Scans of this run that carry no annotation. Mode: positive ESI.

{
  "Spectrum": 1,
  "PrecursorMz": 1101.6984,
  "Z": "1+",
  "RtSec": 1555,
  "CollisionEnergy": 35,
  "msms": [[339.2614,3],[391.1557,3],[485.2512,13],[486.1698,8],[504.2486,5],[514.2086,3],[536.2290,3],[598.2837,3],[607.3057,9],[632.2465,4],[647.2054,19],[648.2846,7],[665.2504,100],[666.3362,24],[745.2631,3],[834.3044,5],[859.4834,2],[875.3724,3],[891.4485,7],[892.3934,11],[893.2950,3],[937.2179,2],[970.5341,3],[988.4391,3],[1043.3733,31],[1044.4525,8],[1083.5243,25],[1084.6809,10]]
}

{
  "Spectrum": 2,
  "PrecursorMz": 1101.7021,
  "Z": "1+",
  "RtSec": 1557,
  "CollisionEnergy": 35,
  "msms": [[339.1833,5],[391.2406,3],[485.2632,13],[486.3317,11],[504.2845,6],[514.3470,3],[536.2847,3],[598.3734,3],[607.3034,10],[608.2565,2],[632.2887,5],[647.2363,20],[648.3150,7],[665.2912,100],[666.2361,27],[745.2416,6],[834.4325,4],[859.3726,5],[874.5554,2],[891.5107,6],[892.4149,13],[893.4209,3],[970.5258,4],[971.5692,2],[1043.4055,33],[1044.5648,8],[1083.5847,28],[1084.5775,10]]
}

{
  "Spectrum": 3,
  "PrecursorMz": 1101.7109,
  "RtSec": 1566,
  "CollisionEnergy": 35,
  "msms": [[339.2003,5],[485.2506,11],[486.1680,11],[504.2489,2],[514.3491,3],[536.3009,2],[598.3162,4],[607.3101,9],[608.3231,3],[632.2848,5],[647.2629,18],[648.3052,8],[665.3102,100],[666.3607,25],[745.2920,4],[834.1912,4],[859.2507,4],[891.6206,7],[892.4215,14],[1043.4026,33],[1044.4821,6],[1080.8143,2],[1083.6407,21],[1084.7170,11]]
}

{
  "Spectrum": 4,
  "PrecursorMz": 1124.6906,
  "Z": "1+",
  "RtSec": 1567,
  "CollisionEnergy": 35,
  "msms": [[994.5807,7],[995.5540,5],[1037.5784,3],[1038.6299,3],[1065.5813,100],[1066.6515,62],[1067.6620,24],[1095.6715,4],[1105.6528,24],[1106.7147,18],[1107.6414,6]]
}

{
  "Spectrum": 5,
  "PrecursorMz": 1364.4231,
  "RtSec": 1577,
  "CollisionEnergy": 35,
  "msms": [[925.8370,18],[935.5077,38],[1059.0842,18],[1081.4790,22],[1082.5833,18],[1101.7003,23],[1102.5927,87],[1103.5398,35],[1138.8610,18],[1140.3885,29],[1171.8264,30],[1190.9705,68],[1200.6599,17],[1201.3608,18],[1202.9564,22],[1217.6862,41],[1227.5752,31],[1255.1991,22],[1266.7776,20],[1302.0878,17],[1318.4109,31],[1322.2571,27],[1325.5107,100],[1330.2888,32],[1331.3008,21],[1337.0001,58],[1342.8143,81],[1345.9380,24]]
}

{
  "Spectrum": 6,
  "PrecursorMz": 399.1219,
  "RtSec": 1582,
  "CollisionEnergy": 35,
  "msms": [[160.1958,15],[236.0632,10],[237.0772,100],[238.1566,3]]
}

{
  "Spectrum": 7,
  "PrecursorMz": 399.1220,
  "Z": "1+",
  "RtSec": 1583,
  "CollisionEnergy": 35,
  "msms": [[160.1326,15],[236.2471,9],[237.0344,100],[238.1622,2]]
}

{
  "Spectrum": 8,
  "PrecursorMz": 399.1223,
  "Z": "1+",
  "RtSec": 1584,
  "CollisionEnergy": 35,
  "msms": [[236.9900,100]]
}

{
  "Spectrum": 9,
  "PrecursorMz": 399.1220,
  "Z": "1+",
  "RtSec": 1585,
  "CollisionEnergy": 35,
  "msms": [[160.1352,15],[237.0481,100],[238.1773,4]]
}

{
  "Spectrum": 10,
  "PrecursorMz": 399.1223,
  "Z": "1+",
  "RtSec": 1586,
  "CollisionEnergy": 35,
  "msms": [[160.1248,16],[237.0478,100],[238.1842,3]]
}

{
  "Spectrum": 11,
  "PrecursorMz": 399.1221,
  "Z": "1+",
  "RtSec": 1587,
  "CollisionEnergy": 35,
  "msms": [[160.1077,16],[237.0552,100],[238.0769,3]]
}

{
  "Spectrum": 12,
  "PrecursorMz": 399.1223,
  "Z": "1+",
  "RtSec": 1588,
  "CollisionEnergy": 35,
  "msms": [[160.1497,15],[236.9892,100],[238.0609,3]]
}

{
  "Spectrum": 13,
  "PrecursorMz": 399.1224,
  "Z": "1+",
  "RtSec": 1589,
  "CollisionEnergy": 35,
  "msms": [[160.1491,16],[237.0221,100],[238.0866,3]]
}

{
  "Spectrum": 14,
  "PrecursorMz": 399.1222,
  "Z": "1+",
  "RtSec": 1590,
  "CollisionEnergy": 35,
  "msms": [[160.1577,16],[237.0293,100],[238.0429,2]]
}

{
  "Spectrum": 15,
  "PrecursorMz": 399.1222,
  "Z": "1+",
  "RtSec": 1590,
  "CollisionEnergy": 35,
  "msms": [[160.1319,15],[237.0375,100],[238.0703,2]]
}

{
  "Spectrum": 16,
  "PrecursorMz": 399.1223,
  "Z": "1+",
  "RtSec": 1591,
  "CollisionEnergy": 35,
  "msms": [[160.1255,17],[237.0877,100],[238.1893,3]]
}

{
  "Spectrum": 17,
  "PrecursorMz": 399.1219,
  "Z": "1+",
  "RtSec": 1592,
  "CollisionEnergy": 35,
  "msms": [[160.2105,17],[237.0302,100],[238.0791,4],[278.9872,2]]
}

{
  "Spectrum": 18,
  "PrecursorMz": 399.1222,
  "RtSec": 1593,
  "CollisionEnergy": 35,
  "msms": [[160.1376,16],[237.0397,100]]
}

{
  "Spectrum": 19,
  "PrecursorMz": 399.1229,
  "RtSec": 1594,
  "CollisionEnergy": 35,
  "msms": [[160.1761,15],[237.0079,100],[237.9848,4]]
}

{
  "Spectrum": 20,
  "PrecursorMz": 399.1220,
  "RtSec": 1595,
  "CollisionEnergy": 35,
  "msms": [[160.1357,15],[237.0124,100],[237.9861,2]]
}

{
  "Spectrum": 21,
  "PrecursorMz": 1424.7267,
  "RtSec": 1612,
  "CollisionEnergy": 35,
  "msms": [[609.3631,13],[818.1983,10],[977.7853,13],[1090.0950,30],[1189.9203,41],[1202.6350,16],[1221.1956,31],[1221.8418,14],[1241.6425,26],[1260.6741,25],[1261.3691,14],[1261.9895,15],[1289.9625,41],[1291.1230,14],[1325.8673,43],[1352.9723,15],[1353.7928,13],[1358.6727,26],[1368.4252,29],[1385.6642,12],[1388.0803,13],[1392.6008,18],[1397.9729,33],[1402.1073,10],[1403.9471,13],[1406.8975,13],[1421.8997,100],[1422.6506,33]]
}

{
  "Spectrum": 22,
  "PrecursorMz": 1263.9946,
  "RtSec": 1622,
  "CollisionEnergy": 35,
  "msms": [[459.9573,32],[985.9508,41],[991.8071,34],[1056.4589,52],[1066.2982,30],[1089.1034,34],[1100.1354,30],[1118.4430,31],[1123.4124,39],[1130.4178,34],[1142.2421,31],[1159.4976,41],[1167.7592,45],[1169.8680,46],[1175.1666,30],[1209.4840,37],[1210.5236,42],[1211.1699,41],[1215.7198,36],[1223.6572,75],[1226.2733,49],[1229.5658,77],[1239.6224,41],[1240.6764,33],[1242.2849,79],[1243.3850,100],[1245.3413,31],[1248.4324,91]]
}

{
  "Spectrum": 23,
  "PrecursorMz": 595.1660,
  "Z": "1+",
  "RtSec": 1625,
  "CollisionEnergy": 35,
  "msms": [[287.0869,29],[288.1013,3],[432.9904,100],[434.0361,9]]
}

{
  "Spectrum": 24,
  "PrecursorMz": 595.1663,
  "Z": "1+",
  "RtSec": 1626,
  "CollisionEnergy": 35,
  "msms": [[287.0875,29],[288.1803,2],[432.9990,100],[434.0116,8],[449.0739,2]]
}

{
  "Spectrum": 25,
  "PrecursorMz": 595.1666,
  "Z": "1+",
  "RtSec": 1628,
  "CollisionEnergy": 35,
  "msms": [[287.0456,33],[432.9854,100],[434.0150,8]]
}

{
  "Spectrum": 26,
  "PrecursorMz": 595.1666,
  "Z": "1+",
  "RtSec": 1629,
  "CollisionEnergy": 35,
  "msms": [[287.1432,31],[288.2385,3],[432.9884,100],[434.0846,10]]
}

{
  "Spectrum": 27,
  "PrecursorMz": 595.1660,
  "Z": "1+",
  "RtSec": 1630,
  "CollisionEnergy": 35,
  "msms": [[287.0908,30],[288.1836,3],[433.0448,100],[434.0713,9]]
}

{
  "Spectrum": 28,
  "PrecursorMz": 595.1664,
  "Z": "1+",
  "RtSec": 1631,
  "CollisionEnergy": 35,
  "msms": [[287.1116,32],[288.1674,3],[432.9617,100],[434.0399,8],[449.1229,2]]
}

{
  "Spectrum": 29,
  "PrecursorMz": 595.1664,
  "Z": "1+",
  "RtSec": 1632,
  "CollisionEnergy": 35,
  "msms": [[287.1057,31],[433.0020,100],[434.0968,8]]
}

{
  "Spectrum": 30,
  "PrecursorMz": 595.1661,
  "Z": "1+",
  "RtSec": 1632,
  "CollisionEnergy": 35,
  "msms": [[287.0928,28],[288.1809,2],[432.9962,100],[433.9557,8],[449.0925,2]]
}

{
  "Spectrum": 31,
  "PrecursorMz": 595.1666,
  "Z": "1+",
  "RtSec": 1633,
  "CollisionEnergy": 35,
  "msms": [[287.1046,28],[288.0835,2],[432.9633,100],[434.0355,9]]
}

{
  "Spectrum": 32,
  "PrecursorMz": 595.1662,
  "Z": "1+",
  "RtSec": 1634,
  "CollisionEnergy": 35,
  "msms": [[287.0601,30],[288.2090,3],[432.9673,100],[433.9418,9],[449.0315,2]]
}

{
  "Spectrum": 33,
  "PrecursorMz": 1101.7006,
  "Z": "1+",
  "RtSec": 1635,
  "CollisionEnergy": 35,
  "msms": [[339.2566,5],[391.2041,2],[485.3300,13],[486.2585,8],[504.2061,2],[514.1754,5],[536.0474,2],[598.2725,3],[607.2075,5],[632.3961,3],[637.3041,2],[647.2218,17],[648.2628,7],[665.2430,100],[666.3017,27],[745.2916,4],[833.9154,4],[834.5626,2],[859.3782,3],[891.6587,7],[892.3821,10],[970.6018,3],[1043.4160,32],[1044.4240,9],[1083.4934,21],[1084.7087,14]]
}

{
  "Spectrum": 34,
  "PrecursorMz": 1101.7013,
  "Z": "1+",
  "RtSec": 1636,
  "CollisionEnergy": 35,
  "msms": [[339.0329,7],[391.2415,4],[485.2229,13],[486.1675,9],[504.2415,4],[514.1361,3],[536.2064,4],[607.2960,8],[608.2928,3],[632.2761,4],[647.2894,17],[648.3322,7],[649.1899,3],[665.2283,100],[666.2471,39],[667.3624,4],[834.3719,4],[835.3893,3],[859.4197,5],[891.2766,3],[892.3513,15],[893.2913,6],[1043.3761,31],[1044.3940,20],[1082.9229,3],[1083.5933,20],[1084.6014,14],[1085.6823,5]]
}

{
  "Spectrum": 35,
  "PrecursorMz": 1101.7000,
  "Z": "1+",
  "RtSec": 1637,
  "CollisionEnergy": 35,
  "msms": [[339.1407,5],[357.1277,2],[391.1989,2],[485.2690,15],[486.2856,11],[504.2651,7],[514.2552,3],[536.3005,3],[598.2667,3],[607.3252,10],[608.2917,2],[632.3262,5],[647.2858,25],[648.3407,7],[665.2188,100],[666.2861,26],[730.4862,2],[745.2767,5],[834.3308,5],[859.3510,4],[874.6569,3],[891.5474,8],[892.3450,13],[970.5656,2],[1043.4016,36],[1044.4706,7],[1083.4882,24],[1084.6506,10]]
}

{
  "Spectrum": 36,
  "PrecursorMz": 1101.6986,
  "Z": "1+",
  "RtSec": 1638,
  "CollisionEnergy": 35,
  "msms": [[339.2672,4],[485.1839,11],[486.1230,8],[504.4029,4],[514.3908,2],[536.1873,3],[598.2272,3],[607.3520,9],[608.3726,3],[632.2415,2],[647.2106,19],[648.4081,7],[665.3079,100],[666.3840,26],[745.1793,4],[833.6123,2],[834.4398,3],[859.3766,2],[875.4330,3],[891.3474,5],[892.3254,13],[893.3885,3],[970.4561,3],[988.3549,2],[1043.4149,37],[1044.5133,9],[1083.5756,17],[1084.6669,11]]
}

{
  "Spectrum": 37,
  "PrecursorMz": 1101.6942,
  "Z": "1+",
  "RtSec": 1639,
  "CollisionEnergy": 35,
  "msms": [[339.1183,4],[391.1641,2],[485.1580,11],[486.1966,13],[504.3481,5],[514.3341,5],[598.2944,5],[607.2037,7],[632.2594,3],[647.2208,15],[648.2574,10],[665.2849,100],[666.3677,28],[745.3223,6],[834.2021,3],[835.2361,2],[859.4376,5],[874.2704,3],[891.2958,3],[892.3989,15],[893.3145,2],[1043.4067,36],[1044.5851,8],[1083.6127,25],[1084.6970,10]]
}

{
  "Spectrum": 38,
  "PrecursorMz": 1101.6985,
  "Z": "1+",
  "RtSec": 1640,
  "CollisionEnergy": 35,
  "msms": [[339.1407,7],[356.9716,3],[391.2867,3],[485.3064,13],[486.3169,11],[504.1105,4],[514.2715,2],[598.2526,3],[607.2500,12],[608.2747,3],[632.2485,3],[647.2579,18],[648.2181,6],[665.2471,100],[666.1979,29],[745.4125,5],[746.3291,3],[859.2734,3],[891.4189,5],[892.3982,13],[971.6586,3],[988.6047,3],[1043.4119,33],[1044.5891,11],[1073.5839,3],[1083.0292,3],[1083.6735,22],[1084.6135,14]]
}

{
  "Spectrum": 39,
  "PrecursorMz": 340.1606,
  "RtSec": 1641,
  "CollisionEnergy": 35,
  "msms": [[105.0484,3],[127.1310,3],[230.8811,29],[232.0121,3],[248.2551,3],[249.0276,11],[286.9959,18],[304.2324,15],[304.9216,100],[306.0162,9]]
}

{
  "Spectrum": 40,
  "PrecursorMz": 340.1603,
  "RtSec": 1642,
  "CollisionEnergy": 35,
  "msms": [[127.1390,3],[230.9631,32],[232.0137,2],[248.1471,3],[248.9489,12],[287.0025,22],[288.1359,2],[304.2323,14],[304.9110,100],[305.9761,10]]
}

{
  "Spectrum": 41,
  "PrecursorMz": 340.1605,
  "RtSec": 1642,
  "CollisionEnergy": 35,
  "msms": [[105.1037,3],[127.1067,3],[230.9463,35],[232.1098,2],[249.0073,10],[286.9953,20],[288.0768,3],[304.2869,16],[304.9131,100],[305.9795,10]]
}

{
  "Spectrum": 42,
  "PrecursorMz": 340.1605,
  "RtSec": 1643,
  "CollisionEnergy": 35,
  "msms": [[230.9675,35],[232.0696,3],[249.0317,11],[287.0440,20],[288.1584,2],[304.3028,20],[304.9376,100],[305.9034,9]]
}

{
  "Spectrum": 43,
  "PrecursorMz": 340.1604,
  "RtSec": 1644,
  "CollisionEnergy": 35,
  "msms": [[105.0951,3],[230.9535,31],[232.0526,3],[248.8250,13],[287.0076,17],[288.0401,2],[304.8338,100],[305.9167,9]]
}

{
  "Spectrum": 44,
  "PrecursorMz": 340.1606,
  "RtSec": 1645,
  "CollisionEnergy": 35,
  "msms": [[127.1298,3],[230.9423,30],[249.1079,9],[286.9756,17],[288.0804,2],[304.8257,100],[305.9844,9]]
}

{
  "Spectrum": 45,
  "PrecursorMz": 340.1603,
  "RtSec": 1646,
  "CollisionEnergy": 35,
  "msms": [[127.1431,3],[230.9794,29],[232.0779,2],[248.8574,12],[287.0195,17],[288.1269,2],[304.8439,100],[305.9923,8]]
}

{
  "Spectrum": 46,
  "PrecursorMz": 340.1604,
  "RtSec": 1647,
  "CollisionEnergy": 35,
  "msms": [[230.9280,37],[232.1203,3],[249.0392,9],[266.1888,2],[286.9717,22],[288.0507,2],[304.3047,21],[304.9797,100],[305.9033,10]]
}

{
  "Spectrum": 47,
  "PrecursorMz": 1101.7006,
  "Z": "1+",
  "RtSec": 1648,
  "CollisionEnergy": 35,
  "msms": [[339.2870,4],[485.3304,14],[486.2134,11],[504.3648,3],[536.2112,4],[607.2183,8],[608.3467,4],[632.3613,6],[647.2783,22],[648.3368,6],[665.2649,100],[666.3711,30],[745.3118,4],[778.6042,3],[834.3199,4],[859.4259,4],[873.7283,2],[874.9750,2],[891.3507,4],[892.4657,15],[988.4009,3],[989.5341,3],[1043.4088,33],[1044.5155,8],[1080.8376,2],[1083.5201,23],[1084.6337,11]]
}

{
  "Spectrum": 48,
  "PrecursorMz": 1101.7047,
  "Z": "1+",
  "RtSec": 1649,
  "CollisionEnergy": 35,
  "msms": [[339.1780,4],[357.2573,2],[485.2693,13],[486.3264,9],[504.2510,4],[514.2743,3],[536.2585,3],[607.2891,8],[608.2969,2],[632.4229,5],[647.2089,22],[648.2638,5],[665.2708,100],[666.3655,21],[745.4296,3],[778.9966,2],[810.4006,2],[834.3745,5],[875.4697,2],[891.4105,6],[892.3046,10],[988.4341,2],[1043.4261,30],[1044.4243,8],[1072.9749,2],[1073.6483,4],[1083.5409,21],[1084.6023,13]]
}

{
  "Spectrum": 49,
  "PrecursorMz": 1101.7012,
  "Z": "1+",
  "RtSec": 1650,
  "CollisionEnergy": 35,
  "msms": [[339.2390,6],[357.2947,3],[485.2621,10],[486.2254,8],[504.3078,4],[514.2623,4],[536.2268,4],[607.1993,12],[608.2231,2],[632.2960,4],[637.2611,3],[647.2246,23],[648.2267,6],[665.2482,100],[666.3639,22],[834.2305,4],[859.5571,3],[874.4012,2],[891.4905,7],[892.3510,13],[893.4381,3],[970.4845,3],[971.4872,3],[988.5006,2],[1043.4257,41],[1044.5171,7],[1083.4866,23],[1084.5256,11]]
}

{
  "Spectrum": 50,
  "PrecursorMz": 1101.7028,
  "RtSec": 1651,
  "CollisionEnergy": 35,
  "msms": [[339.1444,4],[391.2012,2],[485.2574,12],[486.2946,9],[504.2503,4],[514.2845,2],[536.2955,3],[607.3110,7],[608.3328,2],[632.4562,3],[647.3228,19],[648.2482,6],[665.2551,100],[666.1976,26],[745.3458,3],[834.4679,5],[859.4573,4],[891.7838,5],[892.5131,12],[988.4657,3],[1043.4052,27],[1044.5309,8],[1073.4567,2],[1081.7579,3],[1083.5654,17],[1084.5842,12]]
}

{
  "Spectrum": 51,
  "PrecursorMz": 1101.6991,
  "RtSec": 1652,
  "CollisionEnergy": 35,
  "msms": [[339.2007,6],[357.3179,2],[391.2258,5],[485.2475,12],[486.2144,9],[487.2008,3],[504.2031,3],[514.3795,3],[536.3540,2],[598.3973,3],[607.2574,10],[632.2939,4],[647.1960,22],[648.2483,10],[665.2977,100],[666.3917,24],[745.3506,5],[834.3146,3],[859.3010,4],[891.7909,7],[892.5287,12],[893.4797,3],[970.4684,5],[1043.4061,33],[1044.5688,8],[1073.6023,2],[1083.5632,21],[1084.6863,14]]
}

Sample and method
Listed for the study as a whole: Arabidopsis thaliana, blank sample
MS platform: LTQ-FT (Thermo Fisher Scientific)
Sample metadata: organism: Arabidopsis thaliana; genotype: wild-type; ecotype: Col-0; tissue: leaf
Data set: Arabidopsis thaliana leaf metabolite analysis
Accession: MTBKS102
